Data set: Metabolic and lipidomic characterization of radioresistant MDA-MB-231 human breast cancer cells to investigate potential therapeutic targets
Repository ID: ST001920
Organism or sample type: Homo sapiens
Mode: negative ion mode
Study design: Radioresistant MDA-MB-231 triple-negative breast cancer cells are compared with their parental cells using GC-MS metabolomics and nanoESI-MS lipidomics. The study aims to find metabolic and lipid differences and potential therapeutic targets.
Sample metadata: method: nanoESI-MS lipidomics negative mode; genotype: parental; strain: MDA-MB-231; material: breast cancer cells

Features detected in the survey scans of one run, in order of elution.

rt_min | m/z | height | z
1.04 | 576.1 | 2.8e3 | -
1.04 | 581.1 | 2.4e3 | -
1.04 | 716.5 | 1.8e3 | -
1.04 | 596.2 | 4.5e3 | -
1.04 | 590.2 | 3.5e3 | -
1.04 | 784.0 | 3.1e3 | -
1.04 | 864.6 | 2.8e3 | -
1.04 | 631.0 | 2.6e3 | -
1.04 | 632.0 | 2.5e3 | -
1.04 | 614.8 | 2.5e3 | -
1.04 | 774.6 | 2.4e3 | -
1.04 | 1040.4 | 2.4e3 | -
1.04 | 596.5 | 4.4e3 | -
1.04 | 718.7 | 3.8e3 | 1
1.04 | 640.2 | 2.9e3 | -
1.04 | 632.1 | 2.4e3 | -
1.04 | 1067.0 | 2.1e3 | 1
1.04 | 837.6 | 2.0e3 | -
1.04 | 767.6 | 1.9e3 | -
1.05 | 592.2 | 4.3e3 | -
1.05 | 764.5 | 2.1e3 | -
1.05 | 626.0 | 1.9e3 | -
1.05 | 578.3 | 4.4e3 | -
1.05 | 748.6 | 4.2e3 | 1
1.05 | 835.6 | 4.0e3 | -
1.05 | 511.2 | 4.0e3 | -
1.05 | 861.6 | 3.3e3 | -
1.05 | 883.6 | 2.1e3 | -
1.05 | 833.0 | 2.1e3 | -
1.05 | 819.1 | 2.0e3 | -
1.05 | 608.1 | 4.9e3 | -
1.05 | 835.3 | 3.5e3 | -
1.05 | 750.6 | 2.8e3 | 1
1.05 | 810.2 | 2.5e3 | -
1.05 | 792.5 | 2.1e3 | 1
1.05 | 784.9 | 3.9e3 | -
1.05 | 612.8 | 3.7e3 | -
1.05 | 775.6 | 2.6e3 | -
1.05 | 806.0 | 2.1e3 | -
1.05 | 1060.4 | 1.8e3 | -
1.06 | 594.9 | 4.0e3 | -
1.06 | 718.6 | 3.5e3 | -
1.06 | 888.6 | 3.4e3 | -
1.06 | 632.2 | 3.0e3 | -
1.06 | 577.2 | 2.8e3 | -
1.06 | 507.2 | 2.6e3 | -
1.06 | 862.6 | 2.5e3 | -
1.06 | 593.1 | 2.5e3 | -
1.06 | 589.5 | 2.3e3 | -
1.06 | 722.5 | 2.1e3 | -
1.06 | 648.1 | 2.0e3 | -
1.06 | 621.5 | 2.0e3 | -
1.06 | 744.6 | 1.9e3 | -
1.06 | 639.2 | 1.8e3 | -
1.06 | 597.9 | 2.2e3 | -
1.06 | 622.7 | 2.0e3 | -
1.06 | 889.0 | 1.9e3 | -
1.06 | 810.2 | 2.6e3 | -
1.06 | 834.1 | 2.2e3 | -
1.06 | 484.2 | 2.0e3 | -
1.06 | 582.7 | 4.6e3 | -
1.06 | 836.6 | 3.6e3 | -
1.06 | 567.6 | 2.6e3 | -
1.06 | 812.4 | 2.2e3 | -
1.06 | 634.5 | 1.9e3 | -
1.06 | 612.0 | 4.2e3 | -
1.06 | 558.3 | 4.0e3 | -
1.06 | 642.1 | 2.3e3 | -
1.06 | 862.7 | 2.0e3 | -
1.06 | 1034.4 | 1.9e3 | -
1.07 | 784.0 | 3.6e3 | -
1.07 | 1066.5 | 2.9e3 | -
1.07 | 634.2 | 2.4e3 | -
1.07 | 623.0 | 2.1e3 | -
1.07 | 578.1 | 4.4e3 | -
1.07 | 512.1 | 2.3e3 | -
1.07 | 819.4 | 2.2e3 | -
1.07 | 1089.8 | 2.0e3 | -
1.07 | 911.7 | 2.0e3 | 1
1.07 | 636.2 | 1.9e3 | -
1.07 | 635.1 | 2.2e3 | -
1.07 | 590.1 | 4.0e3 | -
1.07 | 578.5 | 3.7e3 | -
1.07 | 595.5 | 3.6e3 | -
1.07 | 613.3 | 3.4e3 | -
1.07 | 576.1 | 3.2e3 | -
1.07 | 618.1 | 2.3e3 | -
1.07 | 836.0 | 2.2e3 | -
1.07 | 622.2 | 2.0e3 | -
1.07 | 844.5 | 2.0e3 | 1
1.07 | 510.3 | 2.0e3 | -
1.07 | 809.0 | 3.5e3 | -
1.07 | 613.9 | 2.8e3 | -
1.07 | 721.6 | 1.9e3 | -
1.08 | 808.3 | 4.1e3 | -
1.08 | 807.0 | 3.6e3 | -
1.08 | 596.7 | 3.3e3 | -
1.08 | 580.2 | 3.4e3 | -
1.08 | 557.2 | 3.3e3 | -
1.08 | 558.8 | 4.1e3 | -
1.08 | 624.4 | 2.2e3 | -
1.08 | 600.8 | 2.0e3 | -
1.08 | 507.0 | 2.0e3 | -
1.08 | 747.6 | 4.8e3 | -
1.08 | 609.9 | 4.6e3 | -
1.08 | 836.6 | 3.1e3 | -
1.08 | 774.3 | 2.5e3 | -
1.08 | 777.5 | 2.1e3 | -
1.08 | 576.7 | 2.0e3 | -
1.08 | 1039.3 | 1.9e3 | -
1.09 | 609.2 | 5.0e3 | -
1.09 | 615.9 | 4.6e3 | -
1.09 | 590.2 | 3.8e3 | -
1.09 | 617.0 | 3.1e3 | -
1.09 | 556.8 | 3.1e3 | -
1.09 | 569.2 | 2.9e3 | -
1.09 | 889.7 | 2.7e3 | -
1.09 | 719.6 | 2.6e3 | -
1.09 | 510.1 | 2.6e3 | -
1.09 | 791.5 | 2.1e3 | -
1.09 | 633.3 | 1.9e3 | -
1.09 | 883.6 | 1.8e3 | -
1.09 | 750.7 | 2.1e3 | -
1.09 | 805.1 | 2.0e3 | -
1.09 | 1064.7 | 1.9e3 | -
1.09 | 511.1 | 4.1e3 | -
1.09 | 835.6 | 3.8e3 | -
1.09 | 618.0 | 2.9e3 | -
1.09 | 864.6 | 2.8e3 | -
1.09 | 1038.6 | 2.7e3 | -
1.09 | 833.7 | 2.6e3 | -
1.09 | 722.6 | 2.0e3 | -
1.09 | 774.8 | 2.0e3 | -
1.09 | 556.3 | 1.8e3 | -
1.09 | 596.2 | 4.9e3 | -
1.09 | 509.1 | 4.8e3 | -
1.09 | 805.5 | 3.0e3 | -
1.09 | 832.3 | 2.8e3 | -
1.09 | 831.6 | 2.4e3 | -
1.09 | 804.5 | 1.9e3 | -
1.09 | 655.2 | 1.8e3 | 1
1.09 | 607.1 | 4.5e3 | -
1.09 | 613.5 | 2.9e3 | -
1.09 | 844.3 | 2.5e3 | -
1.09 | 626.1 | 2.2e3 | -
1.09 | 744.6 | 1.8e3 | -
1.10 | 567.0 | 3.7e3 | -
1.10 | 818.4 | 3.5e3 | -
1.10 | 764.5 | 2.8e3 | -
1.10 | 510.1 | 2.7e3 | -
1.10 | 1088.6 | 2.1e3 | -
1.10 | 766.7 | 2.1e3 | -
1.10 | 599.6 | 2.0e3 | -
1.10 | 538.7 | 3.8e3 | -
1.10 | 759.4 | 3.1e3 | -
1.10 | 633.0 | 2.9e3 | -
1.10 | 1041.6 | 2.0e3 | -
1.10 | 568.9 | 2.0e3 | -
1.10 | 776.5 | 2.3e3 | -
1.10 | 1066.6 | 2.2e3 | -
1.10 | 648.9 | 1.9e3 | -
1.10 | 716.6 | 1.9e3 | -
1.10 | 836.5 | 3.9e3 | 1
1.10 | 597.4 | 2.7e3 | -
1.10 | 596.8 | 2.4e3 | -
1.10 | 746.6 | 2.2e3 | -
1.10 | 560.5 | 3.9e3 | -
1.10 | 1067.4 | 2.4e3 | -
1.10 | 666.1 | 2.3e3 | -
1.10 | 549.0 | 2.2e3 | -
1.10 | 747.1 | 2.2e3 | -
1.10 | 621.0 | 1.9e3 | -
1.11 | 509.3 | 4.8e3 | -
1.11 | 790.4 | 3.6e3 | -
1.11 | 558.0 | 3.0e3 | -
1.11 | 578.7 | 2.6e3 | -
1.11 | 591.6 | 2.5e3 | -
1.11 | 888.9 | 2.4e3 | -
1.11 | 1086.8 | 1.9e3 | -
1.11 | 1041.2 | 1.8e3 | -
1.11 | 607.7 | 3.3e3 | -
1.11 | 805.5 | 2.9e3 | -
1.11 | 721.5 | 1.9e3 | -
1.11 | 535.9 | 5.0e3 | -
1.11 | 886.6 | 4.0e3 | -
1.11 | 818.8 | 2.6e3 | -
1.11 | 1068.2 | 1.9e3 | -
1.11 | 748.6 | 4.2e3 | -
1.11 | 508.7 | 4.0e3 | -
1.11 | 557.0 | 3.6e3 | -
1.11 | 550.3 | 3.4e3 | -
1.11 | 577.6 | 3.2e3 | -
1.11 | 600.1 | 2.8e3 | -
1.11 | 638.0 | 2.3e3 | -
1.11 | 567.6 | 2.3e3 | -
1.12 | 578.1 | 4.9e3 | 1
1.12 | 787.5 | 4.7e3 | -
1.12 | 577.4 | 2.0e3 | -
1.12 | 721.6 | 1.9e3 | -
1.12 | 666.3 | 1.9e3 | -
1.12 | 634.5 | 1.8e3 | -
1.12 | 789.5 | 4.5e3 | -
1.12 | 835.6 | 4.4e3 | 1
1.12 | 818.5 | 3.9e3 | 1
1.12 | 776.6 | 2.6e3 | 1
1.12 | 628.1 | 2.2e3 | -
1.12 | 597.5 | 2.8e3 | -
1.12 | 624.1 | 2.4e3 | -
1.12 | 804.6 | 2.2e3 | -
1.12 | 1041.6 | 2.0e3 | -
1.12 | 761.3 | 4.0e3 | -
1.12 | 609.6 | 3.9e3 | -
1.12 | 567.1 | 3.9e3 | -
1.12 | 552.1 | 2.8e3 | -
1.12 | 551.1 | 2.6e3 | -
1.12 | 580.9 | 2.5e3 | -
1.12 | 1039.4 | 2.2e3 | -
1.12 | 508.1 | 2.1e3 | -
1.12 | 808.0 | 4.8e3 | -
1.12 | 883.5 | 2.3e3 | -
1.12 | 1064.5 | 1.9e3 | 1
1.13 | 886.5 | 3.9e3 | -
1.13 | 594.9 | 3.7e3 | -
1.13 | 718.6 | 3.2e3 | -
1.13 | 863.3 | 2.7e3 | -
1.13 | 596.9 | 2.4e3 | -
1.13 | 598.6 | 2.2e3 | -
1.13 | 748.6 | 4.3e3 | -
1.13 | 758.2 | 3.6e3 | -
1.13 | 592.1 | 3.5e3 | -
1.13 | 633.1 | 3.3e3 | -
1.13 | 859.6 | 2.1e3 | -
1.13 | 600.5 | 1.8e3 | -
1.13 | 1062.1 | 1.9e3 | -
1.13 | 632.6 | 2.2e3 | -
1.13 | 1065.0 | 2.2e3 | -
1.13 | 583.5 | 4.4e3 | -
1.13 | 626.1 | 2.4e3 | 1
1.14 | 582.4 | 4.9e3 | -
1.14 | 538.2 | 4.3e3 | -
1.14 | 558.5 | 4.0e3 | -
1.14 | 557.1 | 3.9e3 | -
1.14 | 592.1 | 3.8e3 | -
1.14 | 784.1 | 2.9e3 | -
1.14 | 613.8 | 2.9e3 | -
1.14 | 556.6 | 2.9e3 | -
1.14 | 883.6 | 2.0e3 | -
1.14 | 1064.0 | 1.9e3 | -
1.14 | 549.3 | 2.6e3 | -
1.14 | 613.0 | 3.9e3 | -
1.14 | 576.1 | 3.1e3 | -
1.14 | 581.2 | 2.7e3 | -
1.14 | 640.0 | 2.4e3 | -
1.14 | 1067.4 | 2.3e3 | -
1.14 | 719.7 | 2.1e3 | -
1.14 | 620.0 | 1.8e3 | -
1.14 | 511.1 | 4.1e3 | 1
1.14 | 808.2 | 3.7e3 | -
1.14 | 789.6 | 3.6e3 | -
1.14 | 1012.7 | 2.8e3 | -
1.14 | 749.6 | 2.2e3 | -
1.14 | 556.2 | 2.0e3 | -
1.14 | 792.5 | 1.9e3 | -
1.15 | 785.0 | 3.7e3 | -
1.15 | 808.7 | 3.0e3 | 1
1.15 | 591.2 | 2.7e3 | -
1.15 | 834.4 | 2.7e3 | -
1.15 | 864.6 | 2.5e3 | -
1.15 | 642.0 | 2.3e3 | -
1.15 | 845.5 | 1.8e3 | -
1.15 | 592.9 | 1.8e3 | -
1.15 | 616.2 | 4.6e3 | -
1.15 | 790.4 | 3.8e3 | -
1.15 | 831.6 | 2.3e3 | -
1.15 | 832.4 | 2.1e3 | -
1.15 | 732.3 | 1.9e3 | -
1.15 | 863.8 | 3.9e3 | 1
1.15 | 746.5 | 2.2e3 | -
1.15 | 812.4 | 1.9e3 | 1
1.15 | 591.1 | 3.1e3 | -
1.15 | 534.1 | 3.0e3 | -
1.15 | 618.0 | 2.7e3 | -
1.15 | 1014.6 | 2.4e3 | -
1.15 | 634.2 | 2.2e3 | -
1.15 | 834.9 | 2.1e3 | -
1.15 | 820.5 | 2.0e3 | -
1.15 | 857.6 | 1.9e3 | -
1.15 | 1012.5 | 1.9e3 | -
1.15 | 484.2 | 1.9e3 | -
1.15 | 559.6 | 3.8e3 | -
1.15 | 550.1 | 3.5e3 | -
1.15 | 837.5 | 2.3e3 | -
1.15 | 862.6 | 2.1e3 | -
1.15 | 507.1 | 1.9e3 | -
1.16 | 596.2 | 4.5e3 | -
1.16 | 552.0 | 2.9e3 | -
1.16 | 888.8 | 2.5e3 | -
1.16 | 1065.1 | 2.2e3 | -
1.16 | 578.9 | 2.0e3 | -
1.16 | 759.2 | 3.0e3 | -
1.16 | 579.0 | 2.9e3 | -
1.16 | 818.1 | 2.3e3 | -
1.16 | 859.5 | 2.1e3 | -
1.16 | 833.8 | 2.1e3 | -
1.16 | 601.2 | 2.0e3 | -
1.16 | 666.2 | 1.9e3 | -
1.16 | 567.2 | 3.6e3 | -
1.16 | 590.1 | 3.6e3 | -
1.16 | 538.6 | 3.5e3 | -
1.16 | 593.4 | 2.9e3 | -
1.16 | 569.2 | 2.8e3 | -
1.16 | 615.3 | 2.4e3 | -
1.16 | 722.6 | 2.2e3 | -
1.16 | 548.2 | 1.9e3 | -
1.16 | 810.2 | 2.4e3 | -
1.16 | 777.4 | 2.2e3 | -
1.16 | 762.6 | 2.1e3 | -
1.16 | 613.9 | 3.1e3 | -
1.16 | 510.3 | 2.4e3 | -
1.16 | 750.6 | 2.3e3 | -
1.16 | 601.0 | 2.0e3 | -
1.16 | 649.0 | 1.8e3 | 1
1.17 | 597.1 | 3.3e3 | -
1.17 | 580.3 | 3.1e3 | -
1.17 | 540.3 | 2.9e3 | -
1.17 | 569.0 | 2.4e3 | -
1.17 | 616.2 | 4.8e3 | -
1.17 | 567.9 | 3.8e3 | -
1.17 | 818.4 | 3.2e3 | -
1.17 | 631.9 | 2.5e3 | -
1.17 | 598.0 | 2.4e3 | -
1.17 | 626.3 | 2.3e3 | -
1.17 | 836.5 | 3.5e3 | -
1.17 | 633.0 | 2.7e3 | -
1.17 | 1036.5 | 2.1e3 | 1
1.17 | 618.5 | 2.0e3 | -
1.17 | 1039.5 | 2.0e3 | -
1.17 | 861.6 | 3.2e3 | -
1.17 | 550.2 | 3.0e3 | -
1.17 | 810.3 | 2.1e3 | -
1.17 | 621.2 | 1.9e3 | -
1.18 | 807.0 | 3.1e3 | -
1.18 | 600.2 | 2.5e3 | -
1.18 | 599.1 | 2.2e3 | -
1.18 | 807.6 | 4.6e3 | -
1.18 | 748.6 | 4.2e3 | -
1.18 | 560.2 | 3.8e3 | -
1.18 | 592.5 | 2.9e3 | -
1.18 | 810.5 | 2.8e3 | 1
1.18 | 639.1 | 1.9e3 | -
1.18 | 618.8 | 1.9e3 | -
1.18 | 808.3 | 4.3e3 | -
1.18 | 758.3 | 3.3e3 | -
1.18 | 775.6 | 2.7e3 | -
1.18 | 631.9 | 2.4e3 | -
1.18 | 1066.7 | 2.4e3 | -
1.18 | 719.6 | 2.4e3 | -
1.18 | 548.9 | 1.9e3 | -
1.18 | 534.4 | 4.7e3 | -
1.18 | 644.2 | 1.9e3 | -
1.18 | 552.6 | 1.9e3 | -
1.18 | 1014.6 | 1.8e3 | -
1.18 | 614.0 | 4.2e3 | -
1.18 | 609.7 | 3.7e3 | -
1.18 | 834.5 | 3.0e3 | -
1.18 | 1064.3 | 2.4e3 | -
1.18 | 774.5 | 2.3e3 | 1
1.18 | 766.5 | 2.0e3 | -
1.18 | 745.6 | 2.0e3 | -
1.19 | 593.6 | 5.0e3 | -
1.19 | 595.1 | 4.7e3 | 1
1.19 | 616.1 | 4.6e3 | 1
1.19 | 808.0 | 4.3e3 | -
1.19 | 636.3 | 2.0e3 | -
1.19 | 643.2 | 1.9e3 | -
1.19 | 578.2 | 4.9e3 | -
1.19 | 583.2 | 4.7e3 | -
1.19 | 633.3 | 2.7e3 | -
1.19 | 622.2 | 2.0e3 | -
1.19 | 592.0 | 3.8e3 | -
1.19 | 632.3 | 2.7e3 | -
1.19 | 864.6 | 2.5e3 | -
1.19 | 578.2 | 4.6e3 | -
1.19 | 552.2 | 2.8e3 | -
1.19 | 577.3 | 2.7e3 | -
1.19 | 556.6 | 2.6e3 | -
1.19 | 634.9 | 2.5e3 | -
1.19 | 758.9 | 2.4e3 | -
1.19 | 838.5 | 2.3e3 | -
1.19 | 862.8 | 2.1e3 | -
1.19 | 1013.4 | 2.1e3 | -
1.20 | 809.0 | 3.0e3 | -
1.20 | 783.9 | 2.8e3 | -
1.20 | 809.0 | 2.6e3 | -
1.20 | 1040.8 | 2.2e3 | -
1.20 | 600.8 | 2.0e3 | -
1.20 | 551.1 | 2.7e3 | -
1.20 | 809.6 | 2.7e3 | -
1.20 | 776.6 | 2.2e3 | -
1.20 | 1063.6 | 2.2e3 | -
